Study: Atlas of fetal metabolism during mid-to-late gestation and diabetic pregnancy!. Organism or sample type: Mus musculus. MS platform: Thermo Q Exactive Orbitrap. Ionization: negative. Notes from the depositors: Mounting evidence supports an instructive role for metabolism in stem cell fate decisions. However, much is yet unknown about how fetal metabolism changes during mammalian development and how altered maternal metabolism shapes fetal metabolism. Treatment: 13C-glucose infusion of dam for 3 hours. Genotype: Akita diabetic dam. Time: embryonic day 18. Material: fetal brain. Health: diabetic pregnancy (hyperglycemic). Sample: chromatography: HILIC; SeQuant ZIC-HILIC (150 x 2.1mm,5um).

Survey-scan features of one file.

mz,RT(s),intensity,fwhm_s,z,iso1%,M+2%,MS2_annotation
139.966,531,2.4e5,16,-,-,-,
96.968,534,2.4e6,9,-,-,-,
239.033,534,1.1e6,22,1,7,5,
217.988,534,5.7e5,16,-,-,-,
347.039,534,4.4e5,22,1,12,-,
361.006,534,2.7e5,13,-,-,-,
219.061,534,2.6e5,13,-,-,-,
266.087,534,2.4e5,22,-,-,-,
233.077,534,2.4e5,16,-,-,-,
333.058,538,3.4e6,15,1,10,3,
320.074,538,3.0e6,15,1,9,-,
367.104,538,1.9e6,12,1,13,-,
221.059,538,7.8e5,15,-,-,-,
193.034,538,7.5e5,15,1,6,-,
229.011,538,5.4e5,12,1,14,12,
135.019,538,4.7e5,12,-,-,-,
366.108,538,4.4e5,15,-,-,-,
379.007,538,3.0e5,12,-,-,-,
252.923,538,2.7e5,15,-,-,-,
297.954,538,2.3e5,15,-,-,-,
397.078,538,2.2e5,22,-,-,-,
277.032,541,1.4e7,19,1,7,2,
237.988,541,3.3e6,19,1,2,2,
174.946,541,1.6e6,19,-,-,-,
285.018,541,1.4e6,19,1,6,-,
395.062,541,5.8e5,22,1,15,-,
335.965,541,4.6e5,19,-,-,-,
322.043,541,4.2e5,19,1,12,-,
355.009,541,3.6e5,15,-,-,-,
284.022,541,3.4e5,19,-,-,-,
136.022,541,2.8e5,12,-,-,-,
319.036,541,2.6e5,12,-,-,-,
364.064,541,2.3e5,12,-,-,-,
170.996,541,2.1e5,83,-,-,-,
179.055,544,2.8e7,22,1,7,1,
96.968,544,1.8e7,22,-,-,-,
115.002,544,8.4e5,9,-,-,-,
161.044,544,5.1e5,22,-,-,-,
238.893,544,4.3e5,15,-,-,-,
220.883,544,3.8e5,15,-,-,-,
265.042,544,3.6e5,25,-,-,-,
359.118,544,3.3e5,19,1,14,-,
140.916,544,3.2e5,22,-,-,-,
307.006,544,3.1e5,22,-,-,-,
194.915,544,2.8e5,19,-,-,-,
288.996,544,2.8e5,25,-,-,-,
222.061,544,2.8e5,22,-,-,-,
357.946,544,2.5e5,15,-,-,-,
194.945,547,3.0e7,19,1,0,2,
176.935,547,8.5e6,19,-,-,-,
292.923,547,7.6e6,16,-,-,-,
259.022,547,5.2e6,28,1,13,7,
356.998,547,3.7e6,22,1,13,8,
254.912,547,2.7e6,19,-,-,-,
236.902,547,4.8e5,19,-,-,-,
262.032,547,3.9e5,28,-,-,-,
360.008,547,3.2e5,22,1,36,24,
352.889,547,2.9e5,19,-,-,-,
132.971,547,2.2e5,19,-,-,-,
179.083,547,2.1e5,19,-,-,-,
178.993,547,2.1e5,9,-,-,-,
445.052,550,2.2e6,19,1,11,3,
321.062,550,9.3e5,16,1,33,20,
334.879,550,8.5e5,19,-,-,-,
390.899,550,5.3e5,19,-,-,-,
454.975,550,4.4e5,22,1,17,10,
216.927,550,3.0e5,35,-,-,-,
363.018,550,2.9e5,22,-,-,-,
133.007,550,2.2e5,16,-,-,-,
299.014,550,2.2e5,28,-,-,-,
320.066,550,2.2e5,19,-,-,-,
133.013,553,3.6e7,19,-,-,-,
134.016,553,1.1e7,19,-,-,-,
135.019,553,6.2e6,19,-,-,-,
115.002,553,2.7e6,16,-,-,-,
136.023,553,1.6e6,19,1,9,-,
116.006,553,5.0e5,19,-,-,-,
314.904,553,3.6e5,28,-,-,-,
230.990,553,3.0e5,22,-,-,-,
117.009,553,2.9e5,19,-,-,-,
412.881,553,2.7e5,25,-,-,-,
168.989,553,2.7e5,16,-,-,-,
387.009,556,1.2e6,16,1,24,17,
133.053,556,2.7e5,25,-,-,-,
289.032,559,2.0e6,19,1,23,16,
292.042,559,2.9e5,19,-,-,-,
189.050,563,2.6e5,19,-,-,-,
304.991,563,2.5e5,29,-,-,-,
319.043,563,2.3e5,19,1,21,22,
135.028,566,6.3e6,51,1,4,1,
207.014,566,4.5e6,29,1,6,1,
314.018,566,1.5e6,23,1,9,4,
565.046,569,1.6e6,19,1,34,21,
568.056,569,3.2e5,19,1,50,23,
665.213,569,3.2e5,23,1,26,8,
404.013,572,9.0e5,20,1,11,3,
152.985,572,4.1e5,20,-,-,-,
500.970,572,2.2e5,17,1,13,-,
505.987,576,4.7e6,23,1,12,4,
195.991,576,3.0e6,20,1,4,4,
402.994,576,2.8e6,20,1,10,3,
527.955,576,1.1e6,23,1,25,15,
425.080,576,1.1e6,17,1,14,9,
124.006,576,8.2e5,23,-,-,-,
263.475,576,6.4e5,23,2,24,-,
152.001,576,4.6e5,23,-,-,-,
362.050,579,1.5e6,20,1,11,2,
241.011,579,4.4e5,20,1,6,-,
356.998,582,8.0e5,16,1,13,9,
259.022,586,6.1e6,20,1,13,7,
241.059,586,9.4e5,29,1,6,-,
262.032,586,4.4e5,20,-,-,-,
265.042,586,4.4e5,20,-,-,-,
500.081,586,3.5e5,16,1,27,-,
519.050,586,2.8e5,16,1,28,17,
563.111,589,1.3e6,16,1,25,13,
303.083,592,1.7e7,19,1,13,3,spaglumic acid; C11H16N2O8 [M-H]-
401.059,592,6.0e6,19,1,13,4,
151.037,592,1.3e6,16,2,10,-,
489.075,592,5.4e5,16,1,24,9,
130.031,592,4.0e5,16,-,-,-,
461.026,592,3.2e5,23,1,17,-,
285.072,595,2.6e6,19,1,12,2,
607.172,595,1.9e6,16,1,25,7,C22H31N4O16-
325.064,595,4.5e5,19,1,12,-,
184.984,595,3.1e5,33,1,9,4,
402.010,599,2.2e5,19,-,-,-,
146.044,602,3.5e5,20,1,7,-,
190.034,602,3.1e5,16,-,-,-,
289.067,605,4.6e5,20,1,11,-,
535.083,608,2.5e5,20,2,45,-,
611.143,612,7.3e6,17,1,26,9,
305.068,612,1.5e6,17,2,25,-,
236.023,612,4.2e5,20,1,12,4,
709.119,612,3.3e5,20,1,26,12,
353.003,612,2.4e5,17,-,-,-,
633.126,615,5.8e5,20,1,24,9,
88.987,618,6.4e5,17,-,-,-,
261.072,622,6.1e5,14,1,11,-,
138.969,625,2.6e5,17,-,-,-,
194.926,629,1.4e6,14,-,-,-,
270.925,629,7.3e5,14,-,-,-,
174.936,629,5.5e5,14,-,-,-,
194.936,629,3.1e5,17,-,-,-,
216.908,629,2.8e5,14,-,-,-,
118.941,629,2.5e5,21,-,-,-,
98.954,629,2.4e5,17,-,-,-,
252.914,629,2.3e5,14,-,-,-,
348.902,629,2.1e5,14,-,-,-,
96.959,632,4.6e6,14,-,-,-,
442.016,636,1.1e6,25,1,12,4,
173.008,639,5.2e5,21,-,-,-,
482.960,639,4.4e5,28,1,13,6,
191.018,643,1.0e7,24,-,-,-,
192.022,643,3.4e6,24,-,-,-,
193.025,643,3.0e6,24,-,-,-,
194.029,643,8.7e5,24,-,-,-,
111.007,643,2.9e5,24,-,-,-,
195.032,643,2.5e5,24,1,21,-,
182.960,646,2.8e5,28,-,-,-,
462.066,664,2.6e5,17,1,42,25,
131.081,664,2.1e5,24,1,7,-,
338.988,685,4.3e5,52,-,-,-,
240.870,688,2.5e5,21,-,-,-,
129.018,692,2.8e5,21,-,-,-,
116.927,695,4.2e5,18,-,-,-,
194.905,713,1.3e6,37,-,-,-,
116.927,713,1.2e6,34,-,-,-,
172.957,713,1.1e6,80,-,-,-,
265.056,723,3.3e5,20,1,7,-,
145.097,726,1.1e7,17,1,6,-,
166.053,726,9.6e5,417,-,-,-,
319.062,726,8.4e5,17,-,-,-,
185.089,726,4.5e5,20,1,7,-,
169.097,726,4.2e5,20,1,7,-,
313.185,726,3.9e5,17,1,13,-,
320.123,736,2.4e5,19,1,13,-,
193.025,736,2.4e5,32,-,-,-,
342.043,739,1.5e6,25,1,12,3,C11H13NNaO10-
240.050,739,8.3e5,19,1,10,-,
320.081,739,2.6e5,19,-,-,-,
320.077,739,2.3e5,19,-,-,-,
110.023,739,2.2e5,19,-,-,-,
320.061,742,4.3e7,19,1,12,3,C11H14NO10-
302.051,742,8.7e6,19,1,12,2,C11H12NO9-
159.526,742,2.2e6,19,2,12,-,
641.130,742,1.6e6,15,1,25,9,C22H29N2O20-
663.113,742,8.6e5,15,1,23,8,
419.986,742,4.2e5,15,1,19,6,
216.050,742,4.0e5,19,1,10,-,
424.035,742,3.2e5,19,1,13,-,
418.038,742,2.7e5,19,1,14,-,
364.025,745,2.7e5,28,1,14,-,
194.905,758,8.0e5,68,-,-,-,
173.103,762,4.3e6,27,1,7,1,
195.085,762,5.8e5,30,1,7,-,
131.081,762,2.8e5,27,1,6,-,
172.957,768,1.2e6,150,-,-,-,
187.119,785,2.8e5,24,1,8,-,
238.891,828,6.5e5,28,-,-,-,
318.857,845,5.0e5,28,-,-,-,
116.927,856,4.1e5,53,-,-,-,
128.995,870,3.4e5,32,-,-,-,
128.995,884,3.5e5,28,-,-,-,
328.924,884,2.2e5,165,-,-,-,
94.979,909,1.4e6,14,-,-,-,
250.947,912,2.6e5,158,-,-,-,
122.966,933,3.5e5,172,-,-,-,
94.992,954,4.7e5,133,-,-,-,
94.992,975,5.0e5,48,-,-,-,
100.984,978,2.5e6,24,-,-,-,
116.927,978,2.5e5,28,-,-,-,
400.867,992,2.1e6,24,1,5,2,
347.885,992,8.8e5,21,1,6,-,
612.794,992,5.5e5,21,1,9,-,
559.812,992,2.1e5,17,-,-,-,
294.903,995,1.4e6,28,1,4,2,
334.895,995,1.2e6,28,1,4,2,
367.881,995,7.9e5,24,1,6,-,
440.859,995,5.5e5,24,1,7,8,
506.830,995,4.3e5,24,1,8,-,
824.723,995,4.1e5,17,1,10,7,
312.913,995,4.0e5,31,1,4,-,
718.759,995,2.7e5,17,-,-,-,
665.777,995,2.4e5,17,-,-,-,
188.938,999,3.6e6,24,1,2,1,
144.974,999,2.2e6,31,1,2,1,
228.931,999,2.2e6,31,1,2,2,
206.949,999,1.0e6,27,1,3,-,
162.959,999,8.7e5,21,-,-,-,
272.921,999,2.2e5,31,-,-,-,
100.984,1002,1.1e7,31,1,1,1,
122.966,1002,6.8e6,24,1,1,1,
166.956,1002,2.4e6,24,1,2,1,
184.966,1002,2.1e6,24,1,2,2,
140.977,1002,2.0e6,24,-,-,-,
408.854,1002,3.3e5,17,1,11,-,
355.872,1002,2.7e5,17,-,-,-,
80.010,1002,2.7e5,28,-,-,-,
171.959,1002,2.6e5,21,-,-,-,
375.868,1002,2.3e5,17,-,-,-,
628.768,1002,2.1e5,14,-,-,-,
416.841,1006,6.8e5,17,-,-,-,
310.877,1006,5.8e5,17,-,-,-,
350.869,1006,4.4e5,17,-,-,-,
72.968,1009,1.5e6,10,-,-,-,
244.905,1009,9.5e5,21,1,2,7,
432.814,1009,4.3e5,14,-,-,-,
366.843,1009,2.9e5,17,-,-,-,
204.912,1012,2.6e6,20,1,2,7,
154.914,1012,7.3e5,10,-,-,-,
95.984,1012,6.5e5,14,-,-,-,
326.850,1012,4.7e5,14,-,-,-,
448.788,1012,3.2e5,14,-,-,-,
382.817,1012,2.2e5,17,-,-,-,
138.940,1016,4.7e6,31,1,1,6,
182.930,1016,2.7e6,31,1,2,7,
139.974,1016,1.5e6,14,-,-,-,
200.941,1016,1.0e6,31,1,3,8,
260.879,1016,7.8e5,24,1,3,13,
156.951,1016,6.7e5,31,-,-,-,
342.824,1016,4.2e5,45,-,-,-,
304.869,1016,2.4e5,20,-,-,-,
220.886,1019,3.7e6,31,1,2,14,
276.853,1023,8.0e5,28,1,3,23,
320.842,1023,5.8e5,28,1,4,22,
358.798,1023,4.1e5,55,-,-,-,
128.995,1023,3.6e5,155,-,-,-,
282.887,1023,2.5e5,31,-,-,-,
116.972,1023,2.4e5,35,-,-,-,
116.945,1023,2.3e5,14,-,-,-,
116.958,1026,2.4e7,28,1,1,7,
160.948,1026,9.2e6,28,1,2,7,
198.904,1026,6.4e6,24,1,2,14,
72.968,1026,6.3e6,17,-,-,-,
236.860,1026,5.0e6,24,1,2,20,
154.914,1026,4.5e6,21,1,1,12,
139.974,1026,1.9e6,21,-,-,-,
95.984,1026,1.7e6,24,-,-,-,
216.915,1026,1.1e6,24,-,-,-,
336.816,1026,1.0e6,24,1,3,26,
298.861,1026,8.1e5,21,1,3,18,
260.905,1026,7.0e5,24,1,4,15,
292.827,1026,5.3e5,24,-,-,-,
74.966,1026,4.7e5,31,-,-,-,
254.871,1026,4.0e5,21,-,-,-,
172.925,1026,3.5e5,24,-,-,-,
436.772,1026,3.2e5,27,1,6,41,
374.772,1026,2.6e5,27,-,-,-,
420.799,1026,2.2e5,55,-,-,-,
116.971,1029,2.6e5,10,-,-,-,
72.968,1036,5.3e6,21,-,-,-,
94.979,1040,1.5e6,55,-,-,-,
94.992,1092,6.3e5,90,-,-,-,
122.966,1116,2.7e5,305,-,-,-,
94.992,1141,6.7e5,52,-,-,-,
128.995,1206,3.0e5,31,-,-,-,
94.992,1223,7.1e5,103,-,-,-,
128.995,1230,3.0e5,34,-,-,-,
172.969,1247,3.1e5,292,-,-,-,
94.992,1264,7.0e5,71,-,-,-,
250.947,1285,3.3e5,295,-,-,-,
94.992,1336,6.8e5,17,-,-,-,
90.970,1356,2.9e5,295,-,-,-,
156.942,1360,2.7e5,285,-,-,-,
128.995,1367,3.1e5,82,-,-,-,
94.979,1370,1.9e6,20,-,-,-,
328.924,1373,2.5e5,298,-,-,-,
116.927,1377,3.1e5,20,-,-,-,
194.905,1377,3.0e5,17,-,-,-,
311.168,1377,2.4e5,23,1,19,-,
406.901,1377,2.1e5,37,1,22,13,
325.183,1377,2.1e5,23,1,20,6,
172.957,1380,1.2e6,30,-,-,-,
170.996,1380,2.4e5,62,1,4,4,
94.979,1387,2.2e6,20,-,-,-,
128.995,1387,4.0e5,27,-,-,-,
94.979,1411,2.1e6,64,-,-,-,
128.995,1415,4.3e5,39,-,-,-,
135.944,1443,4.9e5,146,-,-,-,
94.979,1457,2.0e6,68,-,-,-,
182.963,1500,1.5e7,125,-,-,-,
128.995,1504,4.5e5,90,-,-,-,
94.979,1539,1.5e6,108,-,-,-,
128.995,1550,4.2e5,28,-,-,-,
182.963,1571,1.5e7,28,-,-,-,
